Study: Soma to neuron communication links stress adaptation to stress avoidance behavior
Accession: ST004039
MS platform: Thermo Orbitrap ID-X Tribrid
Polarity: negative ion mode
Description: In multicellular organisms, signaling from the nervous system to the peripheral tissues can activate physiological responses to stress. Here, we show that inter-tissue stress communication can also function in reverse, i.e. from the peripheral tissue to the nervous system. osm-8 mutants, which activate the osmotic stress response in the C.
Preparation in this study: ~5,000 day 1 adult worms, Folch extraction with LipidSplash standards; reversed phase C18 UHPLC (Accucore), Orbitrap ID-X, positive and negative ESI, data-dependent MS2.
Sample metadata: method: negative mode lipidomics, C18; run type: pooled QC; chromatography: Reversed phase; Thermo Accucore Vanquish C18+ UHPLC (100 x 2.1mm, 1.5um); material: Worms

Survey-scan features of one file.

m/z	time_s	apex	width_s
846.5254	755	4.7e5	11
808.5492	755	3.2e5	9
863.5641	755	1.5e5	9
455.3012	755	4.8e4	23
709.5512	757	4.4e5	9
443.2472	757	4.3e5	12
820.6163	757	1.8e5	6
792.5752	757	1.3e5	11
489.2700	757	1.3e5	76
764.5691	757	1.3e5	9
443.3011	757	5.9e4	97
334.1587	757	5.8e4	125
389.2542	757	5.5e4	17
489.3067	757	4.8e4	24
798.5642	758	1.4e5	12
864.6109	758	1.4e5	8
483.3688	758	5.0e4	62
474.2862	758	4.9e4	27
257.0664	758	4.8e4	12
713.5117	760	9.1e4	6
962.6089	763	1.6e5	11
822.5267	763	6.9e4	8
786.5645	764	1.6e5	12
685.5620	764	1.3e5	9
471.2960	764	5.6e4	361
381.3007	764	5.1e4	20
577.3229	764	5.0e4	24
521.2602	766	5.8e4	88
344.1792	766	5.1e4	9
848.5414	767	1.2e5	9
821.6375	767	6.2e4	6
559.2757	767	5.0e4	24
543.4628	769	4.3e5	9
894.6218	769	2.6e5	11
820.5963	769	6.2e4	14
257.2121	769	5.0e4	18
686.5079	770	5.4e4	8
274.1012	770	5.3e4	11
788.5438	772	3.7e5	12
722.5124	772	1.5e5	9
577.2865	772	5.4e4	58
810.5260	773	2.9e5	11
1458.0538	773	1.0e5	6
760.5496	773	9.4e4	21
627.5564	773	8.3e4	8
515.2495	773	7.2e4	477
772.5092	773	6.7e4	6
663.5334	775	2.1e5	9
705.3161	775	1.9e5	14
769.5801	775	1.5e5	9
787.5387	775	1.3e5	6
645.2952	775	1.3e5	26
773.6138	775	1.2e5	9
749.5930	775	1.0e5	9
471.2597	775	8.5e4	155
399.1657	775	8.4e4	306
673.5623	775	5.9e4	6
416.2004	775	5.0e4	40
741.5491	776	8.0e4	6
748.5276	776	8.0e4	9
395.1920	776	6.4e4	27
589.3229	776	6.4e4	108
736.5281	778	2.6e5	9
815.6609	778	2.5e5	9
850.5956	778	2.4e5	9
615.4839	778	1.2e5	6
330.1638	778	6.9e4	75
551.2708	778	5.3e4	35
383.3163	778	5.1e4	12
819.6224	779	3.6e5	11
760.5277	779	2.1e5	9
759.5533	779	1.3e5	9
771.5170	779	7.0e4	8
393.2126	779	5.1e4	38
938.6092	781	2.0e5	11
792.5752	781	1.4e5	9
359.2436	781	7.0e4	158
859.5815	781	6.7e4	8
545.3329	781	5.1e4	66
784.5123	782	1.4e5	9
742.5384	782	1.3e5	11
842.5904	782	9.4e4	11
281.1030	782	4.8e4	79
746.5334	784	1.2e5	8
810.5641	784	7.8e4	8
900.5935	784	7.5e4	11
397.2592	784	6.6e4	230
609.4734	784	5.0e4	11
536.5045	784	4.8e4	6
780.5541	786	1.3e5	9
1488.1007	786	1.2e5	9
685.5619	786	8.9e4	6
537.3460	786	4.9e4	59
772.5490	787	3.0e5	9
513.3066	789	5.3e4	143
495.4778	790	2.3e5	9
806.5693	790	1.9e5	8
880.6060	790	1.5e5	11
339.2174	790	5.0e4	34
584.5256	792	8.0e4	6
